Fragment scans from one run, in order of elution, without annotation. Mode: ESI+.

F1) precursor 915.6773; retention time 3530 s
1. 287.0278 <4>
2. 331.3412 <7>
3. 369.2522 <16>
4. 387.3195 <4>
5. 443.4056 <4>
6. 455.5530 <3>
7. 469.4571 <100>
8. 470.1924 <4>
9. 587.8553 <4>
10. 633.7875 <4>
11. 639.5367 <11>
12. 655.8734 <5>
13. 709.4846 <8>
14. 795.8982 <5>
15. 817.7161 <5>
16. 830.6757 <11>
17. 852.7448 <4>
18. 859.6017 <30>
19. 880.8000 <4>
20. 887.3280 <5>
21. 894.4133 <5>
22. 899.3173 <6>

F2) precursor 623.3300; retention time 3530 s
1. 117.0112 <100>
2. 147.0221 <13>
3. 147.0817 <3>
4. 147.1184 <8>
5. 159.0222 <17>
6. 165.0329 <16>
7. 210.9943 <3>
8. 211.0539 <11>
9. 215.0854 <11>
10. 223.0538 <3>
11. 229.0049 <6>
12. 267.1172 <4>
13. 323.1806 <5>
14. 331.0892 <5>
15. 353.1911 <10>
16. 361.1001 <14>
17. 371.2021 <4>
18. 387.1529 <4>
19. 417.1631 <12>
20. 433.1586 <4>
21. 434.1618 <7>
22. 623.3236 <3>

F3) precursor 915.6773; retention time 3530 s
1. 287.0673 <9>
2. 369.3148 <40>
3. 370.4342 <7>
4. 424.2904 <7>
5. 469.4031 <100>
6. 483.4681 <7>
7. 529.3571 <11>
8. 559.4244 <11>
9. 573.7045 <7>
10. 583.4351 <6>
11. 639.5000 <9>
12. 651.5499 <10>
13. 677.5717 <10>
14. 709.5391 <17>
15. 713.7839 <7>
16. 753.6249 <7>
17. 830.6973 <11>
18. 852.6095 <7>
19. 859.6202 <53>
20. 885.6343 <7>
21. 898.8251 <33>
22. 906.7358 <8>

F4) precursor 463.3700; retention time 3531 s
1. 85.0917 <40>
2. 86.0841 <21>
3. 141.0933 <69>
4. 142.1425 <42>
5. 155.0935 <40>
6. 156.1569 <25>
7. 157.1957 <16>
8. 289.1289 <31>
9. 290.2033 <65>
10. 291.1448 <73>
11. 295.0627 <21>
12. 303.2507 <29>
13. 304.1813 <46>
14. 305.1624 <64>
15. 308.2595 <30>
16. 309.2544 <33>
17. 322.3068 <20>
18. 323.2521 <25>
19. 333.0480 <12>
20. 351.1563 <61>
21. 445.4352 <100>
22. 446.1902 <15>

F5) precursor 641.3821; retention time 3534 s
1. 195.1014 <29>
2. 267.2210 <45>
3. 283.2965 <8>
4. 340.0399 <16>
5. 353.2931 <4>
6. 355.4104 <5>
7. 371.3344 <4>
8. 372.4064 <3>
9. 412.6737 <4>
10. 424.3508 <5>
11. 483.4352 <5>
12. 522.5441 <3>
13. 536.6513 <3>
14. 564.6197 <5>
15. 585.3635 <10>
16. 595.6531 <5>
17. 605.5894 <5>
18. 611.1987 <6>
19. 622.9181 <14>
20. 624.1436 <100>
21. 624.8934 <8>
22. 633.0073 <4>

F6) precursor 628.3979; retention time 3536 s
1. 161.0515 <4>
2. 175.1510 <4>
3. 203.1574 <5>
4. 247.1636 <4>
5. 264.2867 <6>
6. 265.2284 <7>
7. 268.3021 <4>
8. 269.1533 <4>
9. 270.2237 <7>
10. 341.2871 <100>
11. 342.3048 <66>
12. 345.2310 <8>
13. 565.5239 <7>
14. 570.4783 <4>
15. 571.3211 <6>
16. 572.3364 <18>
17. 582.4216 <4>
18. 587.0310 <5>
19. 593.5853 <8>
20. 610.4805 <51>
21. 611.5302 <35>
22. 619.6044 <5>

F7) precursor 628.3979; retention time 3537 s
1. 203.1637 <3>
2. 269.2433 <5>
3. 271.2776 <5>
4. 327.3444 <5>
5. 339.3376 <8>
6. 340.3024 <7>
7. 341.3382 <100>
8. 342.3324 <51>
9. 345.3110 <6>
10. 543.1238 <5>
11. 548.4946 <3>
12. 556.6064 <4>
13. 565.5783 <4>
14. 567.9603 <5>
15. 571.4149 <5>
16. 572.3992 <15>
17. 583.5863 <5>
18. 587.0656 <6>
19. 593.7390 <8>
20. 609.7645 <7>
21. 610.7147 <28>
22. 611.5240 <27>

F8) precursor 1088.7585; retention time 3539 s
1. 257.1592 <23>
2. 262.1425 <26>
3. 283.3434 <23>
4. 284.3381 <22>
5. 427.0182 <13>
6. 429.3217 <30>
7. 434.2415 <34>
8. 441.2238 <17>
9. 614.8979 <30>
10. 637.4146 <24>
11. 702.8041 <37>
12. 760.8508 <19>
13. 812.6127 <21>
14. 861.6771 <18>
15. 930.7438 <21>
16. 989.7983 <31>
17. 1007.1064 <29>
18. 1010.0592 <30>
19. 1029.8667 <41>
20. 1071.1542 <100>
21. 1071.8167 <10>
22. 1073.0464 <17>

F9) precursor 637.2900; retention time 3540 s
1. 197.0976 <2>
2. 255.1056 <2>
3. 257.0699 <3>
4. 311.2096 <4>
5. 313.0973 <4>
6. 335.2680 <2>
7. 367.3184 <4>
8. 369.2132 <13>
9. 371.0837 <4>
10. 393.1136 <8>
11. 449.2174 <80>
12. 450.2782 <6>
13. 469.1890 <3>
14. 525.2878 <9>
15. 581.3342 <100>
16. 582.2991 <2>
17. 619.7123 <3>

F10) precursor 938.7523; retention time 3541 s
1. 256.1516 <20>
2. 433.2123 <34>
3. 533.4331 <24>
4. 552.5149 <51>
5. 614.0300 <23>
6. 651.5781 <22>
7. 720.5498 <35>
8. 721.5325 <15>
9. 778.3962 <16>
10. 780.5298 <16>
11. 823.8058 <15>
12. 826.8149 <15>
13. 859.0146 <20>
14. 863.6683 <24>
15. 875.9854 <18>
16. 879.7164 <35>
17. 882.4972 <39>
18. 883.7220 <15>
19. 894.7200 <15>
20. 920.9493 <100>
21. 921.8468 <60>
22. 922.6688 <17>

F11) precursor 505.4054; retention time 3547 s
1. 125.1554 <8>
2. 197.0223 <3>
3. 209.1977 <4>
4. 223.1057 <5>
5. 281.1915 <6>
6. 293.3425 <6>
7. 309.2598 <4>
8. 351.8006 <5>
9. 403.7303 <12>
10. 413.2140 <9>
11. 415.3503 <5>
12. 421.3608 <5>
13. 434.4419 <6>
14. 445.5093 <6>
15. 446.2717 <4>
16. 474.3820 <6>
17. 477.5652 <12>
18. 487.4379 <100>
19. 488.4217 <46>
20. 489.0966 <6>
21. 491.0253 <3>
22. 497.2326 <9>

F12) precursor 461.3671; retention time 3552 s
1. 83.1042 <6>
2. 97.1242 <2>
3. 141.1116 <62>
4. 149.0815 <9>
5. 155.0855 <55>
6. 289.1540 <100>
7. 303.2164 <88>
8. 307.2246 <39>
9. 321.2454 <24>

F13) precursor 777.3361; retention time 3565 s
1. 184.1036 <34>
2. 364.2468 <18>
3. 385.3492 <21>
4. 386.3546 <27>
5. 387.2739 <51>
6. 388.4278 <42>
7. 390.3477 <100>
8. 391.3680 <81>
9. 392.2931 <55>
10. 393.2778 <34>
11. 413.3453 <15>
12. 592.6301 <14>
13. 594.4816 <19>
14. 635.6241 <14>
15. 636.6373 <59>
16. 717.4973 <75>
17. 718.5759 <84>
18. 733.6306 <20>
19. 758.6644 <34>
20. 759.6971 <85>
21. 760.4634 <77>
22. 761.1729 <12>

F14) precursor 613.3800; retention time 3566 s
1. 264.2746 <2>
2. 388.1177 <3>
3. 389.1261 <3>
4. 443.1829 <5>
5. 444.1851 <28>
6. 445.1882 <35>
7. 499.2490 <3>
8. 500.2480 <50>
9. 501.2513 <100>
10. 557.3152 <5>

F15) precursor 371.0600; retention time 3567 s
1. 129.0221 <6>
2. 147.1421 <5>
3. 195.0108 <23>
4. 203.1315 <2>
5. 237.1670 <3>
6. 241.2255 <6>
7. 259.1467 <15>
8. 295.0531 <9>
9. 311.0199 <10>
10. 313.1362 <2>
11. 329.0307 <100>
12. 330.0581 <2>
13. 353.0254 <21>
14. 355.1188 <47>

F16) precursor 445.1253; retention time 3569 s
1. 323.3646 <3>
2. 341.1569 <5>
3. 387.1863 <3>
4. 388.1810 <17>
5. 389.1830 <4>
6. 429.1546 <100>

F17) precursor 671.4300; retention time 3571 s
1. 556.5355 <2>
2. 611.5294 <22>
3. 612.4047 <100>
4. 613.4962 <6>
5. 626.4825 <3>
6. 652.6989 <3>
7. 653.6057 <14>
8. 654.3640 <11>

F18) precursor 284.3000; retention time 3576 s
1. 88.0986 <5>
2. 113.0991 <3>
3. 114.1056 <4>
4. 130.1553 <3>
5. 144.0732 <3>
6. 158.1462 <7>
7. 164.2101 <2>
8. 167.1956 <3>
9. 200.2241 <2>
10. 213.2271 <3>
11. 228.2174 <6>
12. 239.2218 <3>
13. 248.3003 <11>
14. 249.2525 <56>
15. 256.2826 <17>
16. 266.3084 <29>
17. 267.2717 <100>
18. 268.1392 <4>

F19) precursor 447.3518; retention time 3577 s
1. 99.1337 <18>
2. 141.0648 <78>
3. 149.0089 <8>
4. 289.0884 <100>
5. 307.2349 <31>
6. 431.1324 <6>

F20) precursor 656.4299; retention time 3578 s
1. 443.1809 <4>
2. 499.2449 <100>
3. 555.3076 <91>
4. 611.3706 <29>

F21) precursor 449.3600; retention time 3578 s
1. 95.0864 <85>
2. 95.9197 <27>
3. 97.1023 <80>
4. 109.1017 <67>
5. 123.1187 <60>
6. 135.1175 <50>
7. 137.1347 <40>
8. 147.1140 <31>
9. 149.0252 <100>
10. 150.0281 <56>
11. 171.8093 <33>
12. 199.0513 <30>
13. 373.7702 <33>
14. 439.8222 <30>

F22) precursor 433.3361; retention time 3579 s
1. 85.0785 <37>
2. 127.0471 <62>
3. 141.0790 <69>
4. 148.9666 <28>
5. 275.0878 <100>
6. 279.2406 <2>
7. 289.0712 <97>
8. 289.9008 <2>
9. 293.1600 <25>
10. 303.2734 <2>
11. 307.1846 <25>
12. 321.0021 <12>
13. 323.0157 <10>
14. 343.0642 <10>
15. 344.0771 <6>
16. 345.0871 <22>
17. 349.3757 <3>
18. 363.2221 <3>
19. 377.1371 <10>
20. 387.3536 <3>
21. 415.3867 <32>
22. 416.4333 <5>

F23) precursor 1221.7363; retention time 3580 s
1. 341.0073 <2>
2. 443.1749 <7>
3. 499.2449 <100>
4. 500.2343 <3>
5. 555.3077 <73>
6. 611.3691 <19>
7. 965.4189 <2>

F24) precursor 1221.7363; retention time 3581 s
1. 443.2041 <3>
2. 499.2872 <32>
3. 555.3572 <33>
4. 611.4089 <100>
5. 612.0726 <4>

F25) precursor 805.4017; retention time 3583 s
1. 116.9692 <72>
2. 125.0011 <3>
3. 134.9800 <3>
4. 152.9906 <2>
5. 184.0752 <63>
6. 185.0791 <4>
7. 195.0381 <100>

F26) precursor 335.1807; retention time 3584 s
1. 149.0247 <1>
2. 159.0821 <1>
3. 193.0431 <1>
4. 197.1341 <1>
5. 205.0414 <1>
6. 213.1665 <1>
7. 215.1445 <3>
8. 223.0541 <6>
9. 231.1761 <1>
10. 243.1767 <11>
11. 265.1346 <1>
12. 269.1909 <1>
13. 271.2081 <9>
14. 277.1383 <1>
15. 279.1171 <10>
16. 281.1349 <1>
17. 283.1497 <2>
18. 295.1484 <6>
19. 335.1804 <100>

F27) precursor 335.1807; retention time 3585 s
1. 149.0633 <4>
2. 193.1649 <4>
3. 205.1137 <6>
4. 213.1330 <9>
5. 215.2471 <7>
6. 223.0632 <21>
7. 243.1441 <44>
8. 255.2600 <2>
9. 261.2236 <3>
10. 271.2098 <46>
11. 277.0938 <9>
12. 279.1236 <100>
13. 281.1584 <7>
14. 305.0830 <3>
15. 317.3252 <13>

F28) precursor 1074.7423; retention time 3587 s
1. 340.4115 <17>
2. 409.0575 <16>
3. 413.4314 <20>
4. 419.4421 <14>
5. 440.1775 <23>
6. 473.4657 <11>
7. 498.2928 <19>
8. 521.6088 <12>
9. 573.7581 <38>
10. 589.5203 <22>
11. 804.4253 <18>
12. 887.5950 <23>
13. 903.6603 <14>
14. 954.5930 <25>
15. 989.3949 <16>
16. 998.6183 <11>
17. 1011.3387 <31>
18. 1014.7080 <30>
19. 1038.1812 <15>
20. 1039.1533 <11>
21. 1045.2977 <15>
22. 1057.0105 <100>

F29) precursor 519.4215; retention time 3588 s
1. 123.1228 <5>
2. 137.1132 <4>
3. 149.0809 <2>
4. 151.1947 <4>
5. 233.2147 <4>
6. 251.2850 <3>
7. 254.3082 <6>
8. 267.1231 <3>
9. 309.3273 <3>
10. 405.4081 <4>
11. 407.3049 <5>
12. 409.4447 <3>
13. 417.4387 <3>
14. 461.4164 <4>
15. 465.5338 <3>
16. 473.3873 <4>
17. 477.4069 <8>
18. 483.5700 <12>
19. 487.5005 <5>
20. 491.5296 <4>
21. 501.3937 <100>
22. 502.5525 <21>

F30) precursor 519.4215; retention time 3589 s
1. 151.1939 <4>
2. 193.1431 <4>
3. 251.2999 <3>
4. 254.2552 <4>
5. 281.2696 <12>
6. 293.3322 <4>
7. 309.3357 <4>
8. 379.4588 <3>
9. 393.2051 <6>
10. 433.0612 <4>
11. 447.4673 <7>
12. 449.4979 <3>
13. 459.2779 <12>
14. 463.5364 <5>
15. 465.6504 <5>
16. 474.4615 <5>
17. 475.4366 <4>
18. 487.6668 <3>
19. 491.5153 <4>
20. 501.4968 <100>
21. 502.4241 <14>
22. 510.8080 <5>

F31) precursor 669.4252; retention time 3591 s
1. 179.1488 <6>
2. 194.9576 <7>
3. 277.3457 <9>
4. 295.3191 <56>
5. 311.2649 <8>
6. 340.1087 <16>
7. 359.2812 <5>
8. 367.3440 <7>
9. 388.4093 <5>
10. 415.9981 <5>
11. 477.8571 <5>
12. 495.3573 <4>
13. 506.5076 <6>
14. 508.4997 <4>
15. 515.2408 <4>
16. 547.8442 <8>
17. 611.5251 <74>
18. 624.5839 <19>
19. 633.5718 <6>
20. 650.7880 <13>
21. 651.6689 <64>
22. 652.3277 <100>

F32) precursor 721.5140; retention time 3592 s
1. 184.0493 <100>
2. 185.1106 <28>
3. 227.2681 <5>
4. 395.4801 <6>
5. 397.2895 <10>
6. 410.4567 <6>
7. 415.3904 <6>
8. 453.2708 <4>
9. 478.4753 <4>
10. 505.6179 <5>
11. 536.4725 <7>
12. 580.6635 <21>
13. 597.8145 <8>
14. 637.9382 <5>
15. 645.6600 <8>
16. 661.6208 <8>
17. 663.6422 <7>
18. 665.5703 <7>
19. 677.6454 <10>
20. 689.4822 <4>
21. 703.7094 <61>
22. 704.8162 <12>

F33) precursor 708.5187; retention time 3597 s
1. 184.0753 <9>
2. 439.2080 <4>
3. 495.2712 <56>
4. 551.3338 <100>
5. 607.3970 <73>
6. 663.4598 <18>

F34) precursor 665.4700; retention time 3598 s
1. 184.0752 <5>
2. 383.1474 <2>
3. 384.1474 <5>
4. 385.1503 <4>
5. 439.2076 <10>
6. 440.2106 <33>
7. 441.2138 <31>
8. 495.2711 <13>
9. 496.2740 <70>
10. 497.2772 <100>
11. 552.3367 <9>
12. 553.3405 <26>
13. 609.4070 <2>

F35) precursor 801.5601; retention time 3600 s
1. 184.0384 <7>
2. 203.0853 <5>
3. 219.1235 <100>
4. 560.3027 <3>
5. 616.5005 <3>
6. 660.6312 <2>
7. 727.9379 <2>
8. 728.5801 <8>
9. 745.5814 <2>
10. 783.1927 <3>
11. 784.0283 <12>
12. 784.6726 <16>
13. 793.1898 <6>

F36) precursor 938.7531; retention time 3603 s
1. 219.1031 <16>
2. 353.3084 <26>
3. 437.3625 <19>
4. 479.5449 <21>
5. 542.5048 <24>
6. 551.1900 <23>
7. 555.5654 <17>
8. 579.3050 <22>
9. 650.5541 <29>
10. 664.6519 <25>
11. 668.3732 <17>
12. 673.7776 <21>
13. 735.8602 <22>
14. 780.5039 <20>
15. 806.8168 <24>
16. 879.6356 <17>
17. 880.7155 <100>
18. 882.3085 <21>
19. 893.8047 <35>
20. 902.6663 <18>
21. 920.8163 <55>
22. 922.0358 <19>

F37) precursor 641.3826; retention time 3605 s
1. 195.0452 <29>
2. 249.2942 <5>
3. 255.1748 <4>
4. 267.2118 <59>
5. 283.2939 <7>
6. 340.1319 <17>
7. 340.8260 <3>
8. 357.4313 <4>
9. 380.2944 <5>
10. 409.7140 <4>
11. 466.7347 <4>
12. 477.4142 <3>
13. 564.3251 <4>
14. 570.4673 <5>
15. 578.6257 <3>
16. 581.3857 <4>
17. 585.4501 <5>
18. 594.6070 <5>
19. 623.0542 <28>
20. 623.6572 <35>
21. 624.4242 <100>
22. 625.6522 <6>

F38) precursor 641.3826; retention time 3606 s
1. 195.0278 <28>
2. 267.2688 <34>
3. 314.2673 <3>
4. 340.1131 <9>
5. 341.2492 <3>
6. 371.3159 <4>
7. 389.3714 <3>
8. 465.4467 <3>
9. 480.6818 <3>
10. 577.5651 <3>
11. 581.5436 <5>
12. 583.2892 <3>
13. 585.4474 <4>
14. 595.6562 <3>
15. 596.6371 <3>
16. 605.6204 <3>
17. 606.5477 <3>
18. 611.5110 <3>
19. 622.7164 <11>
20. 623.7153 <52>
21. 624.3876 <100>
22. 632.5178 <3>

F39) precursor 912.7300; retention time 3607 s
1. 283.0602 <11>
2. 285.1293 <6>
3. 296.3113 <7>
4. 435.8141 <7>
5. 481.5409 <13>
6. 576.5560 <6>
7. 617.5364 <7>
8. 630.5939 <23>
9. 650.6616 <39>
10. 651.7108 <10>
11. 652.6284 <100>
12. 681.9626 <6>
13. 684.2950 <6>
14. 706.6819 <14>
15. 765.8896 <14>
16. 841.6100 <11>
17. 849.8678 <9>
18. 856.3988 <8>
19. 858.9364 <7>
20. 877.2018 <6>
21. 894.6349 <50>
22. 904.2102 <21>

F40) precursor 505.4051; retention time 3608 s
1. 134.9432 <6>
2. 179.1549 <10>
3. 193.2146 <7>
4. 195.1526 <6>
5. 213.2489 <10>
6. 217.1350 <6>
7. 240.2419 <5>
8. 249.2532 <9>
9. 253.2394 <5>
10. 267.2522 <8>
11. 269.2903 <12>
12. 272.1606 <9>
13. 281.2028 <29>
14. 301.2213 <9>
15. 319.3824 <7>
16. 371.3197 <6>
17. 470.5054 <12>
18. 477.5098 <6>
19. 487.5283 <100>
20. 488.3798 <62>
21. 489.1494 <12>
22. 497.3755 <24>

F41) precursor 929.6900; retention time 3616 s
1. 278.2596 <25>
2. 351.2080 <16>
3. 439.3891 <19>
4. 469.3686 <68>
5. 483.5070 <100>
6. 484.9406 <17>
7. 490.2770 <18>
8. 588.0740 <14>
9. 591.3675 <29>
10. 603.7078 <22>
11. 607.3564 <16>
12. 609.4789 <14>
13. 620.4573 <22>
14. 629.4380 <16>
15. 631.4972 <20>
16. 675.4760 <14>
17. 841.6458 <46>
18. 873.7104 <18>
19. 894.1418 <29>
20. 897.7349 <17>
21. 911.7012 <70>
22. 912.4572 <33>

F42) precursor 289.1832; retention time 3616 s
1. 98.9850 <71>
2. 106.0875 <63>
3. 114.0633 <26>
4. 121.0290 <27>
5. 125.0017 <42>
6. 135.1193 <37>
7. 149.1336 <42>
8. 162.9747 <31>
9. 172.9733 <55>
10. 174.9161 <100>
11. 208.0259 <31>
12. 271.2112 <28>
13. 285.8499 <31>

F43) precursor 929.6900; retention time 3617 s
1. 197.1896 <28>
2. 308.3208 <27>
3. 323.2845 <46>
4. 370.6951 <48>
5. 469.3930 <60>
6. 483.4825 <89>
7. 593.7842 <27>
8. 602.5249 <26>
9. 604.5607 <51>
10. 639.5300 <35>
11. 641.6747 <26>
12. 677.3476 <23>
13. 753.7927 <30>
14. 784.4409 <30>
15. 791.6774 <55>
16. 841.5519 <24>
17. 844.4729 <31>
18. 867.8579 <30>
19. 870.7607 <37>
20. 885.7822 <47>
21. 894.0645 <34>
22. 911.7996 <100>

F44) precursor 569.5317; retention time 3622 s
1. 184.0215 <6>
2. 271.0186 <6>
3. 312.2908 <7>
4. 363.1610 <6>
5. 403.2520 <7>
6. 429.2473 <35>
7. 430.2818 <9>
8. 457.2631 <8>
9. 461.4878 <5>
10. 471.4977 <11>
11. 472.4237 <6>
12. 478.5252 <6>
13. 479.5826 <15>
14. 510.3440 <9>
15. 513.2333 <86>
16. 524.6683 <5>
17. 533.5751 <7>
18. 549.6216 <7>
19. 551.5763 <100>
20. 552.5375 <64>
21. 553.4085 <65>
22. 569.5333 <57>

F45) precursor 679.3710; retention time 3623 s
1. 94.8712 <4>
2. 95.0862 <4>
3. 124.9549 <3>
4. 153.8116 <3>
5. 183.7918 <3>
6. 184.0753 <100>
7. 185.0797 <11>
8. 313.9018 <4>
9. 388.0867 <4>
10. 402.1499 <4>
11. 439.2136 <5>
12. 493.2556 <17>
13. 549.3200 <32>
14. 605.3771 <8>

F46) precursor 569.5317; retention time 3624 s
1. 271.0822 <9>
2. 281.1796 <6>
3. 299.1316 <6>
4. 312.2456 <5>
5. 327.1132 <4>
6. 429.1467 <25>
7. 430.1066 <5>
8. 457.3749 <7>
9. 461.5517 <10>
10. 471.3066 <14>
11. 485.4652 <7>
12. 497.5746 <6>
13. 509.8051 <6>
14. 511.5642 <6>
15. 513.3040 <100>
16. 523.5575 <6>
17. 524.6288 <5>
18. 533.6008 <8>
19. 549.0172 <4>
20. 551.5228 <64>
21. 552.4929 <42>
22. 553.4365 <53>

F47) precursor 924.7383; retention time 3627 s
1. 325.3725 <36>
2. 467.3166 <50>
3. 468.4108 <56>
4. 538.4794 <34>
5. 553.6569 <52>
6. 567.6207 <37>
7. 582.6581 <44>
8. 586.6063 <88>
9. 608.6783 <36>
10. 624.0286 <41>
11. 637.7698 <39>
12. 651.0150 <56>
13. 688.6610 <40>
14. 706.5215 <32>
15. 794.6073 <62>
16. 833.7332 <35>
17. 861.8671 <32>
18. 868.7705 <48>
19. 879.8671 <65>
20. 894.8384 <37>
21. 906.9414 <100>
22. 907.9408 <85>

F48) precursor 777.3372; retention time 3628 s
1. 184.1081 <49>
2. 185.0821 <11>
3. 364.3499 <11>
4. 385.2989 <14>
5. 386.3823 <11>
6. 387.4470 <37>
7. 388.4015 <34>
8. 390.3325 <78>
9. 391.3414 <56>
10. 392.4189 <64>
11. 393.4044 <36>
12. 636.6643 <36>
13. 664.5592 <12>
14. 714.8618 <6>
15. 718.6932 <6>
16. 719.8812 <7>
17. 721.5830 <9>
18. 731.8334 <7>
19. 733.6575 <7>
20. 758.8361 <21>
21. 759.6539 <100>
22. 760.3409 <39>

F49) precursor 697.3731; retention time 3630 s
1. 305.3034 <21>
2. 311.3049 <4>
3. 323.2671 <100>
4. 339.9889 <28>
5. 678.7711 <5>
6. 679.7145 <24>
7. 680.3834 <54>

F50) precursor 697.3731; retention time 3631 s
1. 209.2261 <3>
2. 305.2918 <18>
3. 311.2701 <3>
4. 323.3064 <100>
5. 339.9570 <28>
6. 679.4339 <23>
7. 680.3707 <68>

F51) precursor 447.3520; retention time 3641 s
1. 141.0980 <72>
2. 148.9574 <8>
3. 289.0970 <100>
4. 307.1799 <31>

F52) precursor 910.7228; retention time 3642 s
1. 525.6076 <12>
2. 542.3027 <15>
3. 586.8677 <13>
4. 609.7599 <12>
5. 614.4720 <25>
6. 629.5225 <31>
7. 639.7000 <17>
8. 649.6638 <50>
9. 650.6691 <100>
10. 677.9658 <18>
11. 721.8064 <13>
12. 760.3000 <17>
13. 784.7446 <12>
14. 825.8314 <14>
15. 848.2100 <16>
16. 854.5687 <13>
17. 856.7207 <25>
18. 863.8469 <14>
19. 875.9498 <24>
20. 888.0377 <11>
21. 892.9742 <21>
22. 893.8385 <21>

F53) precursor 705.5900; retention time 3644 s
1. 184.0753 <100>
2. 185.0789 <26>
3. 186.0796 <12>

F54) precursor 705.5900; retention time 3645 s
1. 184.0618 <100>
2. 185.0514 <34>
3. 186.0385 <15>
4. 687.6285 <17>

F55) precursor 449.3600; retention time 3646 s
1. 85.1020 <26>
2. 86.1017 <12>
3. 99.1347 <17>
4. 100.1108 <12>
5. 141.0975 <62>
6. 142.0872 <52>
7. 143.1855 <13>
8. 149.0603 <8>
9. 150.0579 <5>
10. 281.2798 <4>
11. 289.1172 <34>
12. 290.1487 <76>
13. 291.1576 <75>
14. 307.2255 <7>
15. 308.2232 <24>
16. 309.1790 <32>
17. 393.2420 <5>
18. 399.4058 <4>
19. 403.4830 <8>
20. 413.4086 <10>
21. 430.4333 <8>
22. 431.4521 <100>

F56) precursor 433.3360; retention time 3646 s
1. 85.1113 <45>
2. 99.1001 <19>
3. 127.0552 <57>
4. 141.1074 <79>
5. 149.0515 <27>
6. 273.0614 <2>
7. 275.2182 <100>
8. 275.8925 <3>
9. 279.2087 <4>
10. 289.1198 <82>
11. 293.1467 <27>
12. 307.2310 <26>
13. 318.9466 <4>
14. 320.9954 <19>
15. 322.9244 <9>
16. 333.3669 <2>
17. 359.4311 <3>
18. 377.1481 <16>
19. 387.3809 <2>
20. 397.4421 <6>
21. 415.4269 <51>
22. 416.4474 <9>

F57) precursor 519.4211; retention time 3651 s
1. 178.9958 <3>
2. 193.2024 <3>
3. 195.1730 <3>
4. 221.1912 <4>
5. 223.1860 <3>
6. 255.1958 <5>
7. 265.2753 <3>
8. 281.3487 <12>
9. 407.4140 <5>
10. 431.4045 <5>
11. 432.2634 <3>
12. 447.4491 <8>
13. 448.3188 <3>
14. 458.5310 <3>
15. 459.6979 <4>
16. 463.5463 <6>
17. 477.4152 <4>
18. 491.7037 <3>
19. 500.8166 <7>
20. 501.5435 <100>
21. 502.4820 <18>
22. 503.4435 <7>

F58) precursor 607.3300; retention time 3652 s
1. 223.0438 <6>
2. 241.0954 <9>
3. 242.1219 <6>
4. 271.2369 <7>
5. 272.2264 <9>
6. 273.2226 <7>
7. 279.1401 <24>
8. 280.1271 <26>
9. 281.1229 <7>
10. 297.1273 <7>
11. 298.1402 <10>
12. 335.2201 <14>
13. 336.2327 <25>
14. 337.2127 <18>
15. 354.2230 <5>
16. 493.3266 <4>
17. 494.3079 <19>
18. 495.3008 <20>
19. 550.4203 <26>
20. 551.3702 <100>
21. 552.0256 <4>
22. 589.6284 <4>

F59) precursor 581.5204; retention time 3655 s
1. 437.4069 <10>
2. 491.4681 <12>
3. 509.4951 <100>
4. 510.1917 <3>
5. 525.2098 <14>
6. 563.5319 <41>

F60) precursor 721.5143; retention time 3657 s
1. 184.0230 <100>
2. 185.0450 <30>
3. 336.3671 <10>
4. 397.2798 <12>
5. 437.3333 <7>
6. 464.2002 <11>
7. 469.3746 <8>
8. 579.6476 <9>
9. 580.7922 <18>
10. 597.5713 <7>
11. 632.7723 <7>
12. 649.7739 <14>
13. 660.9603 <9>
14. 661.7054 <23>
15. 663.6545 <20>
16. 665.6029 <19>
17. 676.5227 <13>
18. 677.4062 <11>
19. 689.7043 <9>
20. 702.9010 <13>
21. 703.7208 <60>
22. 712.8385 <25>

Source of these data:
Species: Mus musculus
MS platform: LTQ Orbitrap Velos
Preparation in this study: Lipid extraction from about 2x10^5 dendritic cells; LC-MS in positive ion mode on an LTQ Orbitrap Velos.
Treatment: mock inoculum
Time: 8 h
Material: dendritic cells
Method: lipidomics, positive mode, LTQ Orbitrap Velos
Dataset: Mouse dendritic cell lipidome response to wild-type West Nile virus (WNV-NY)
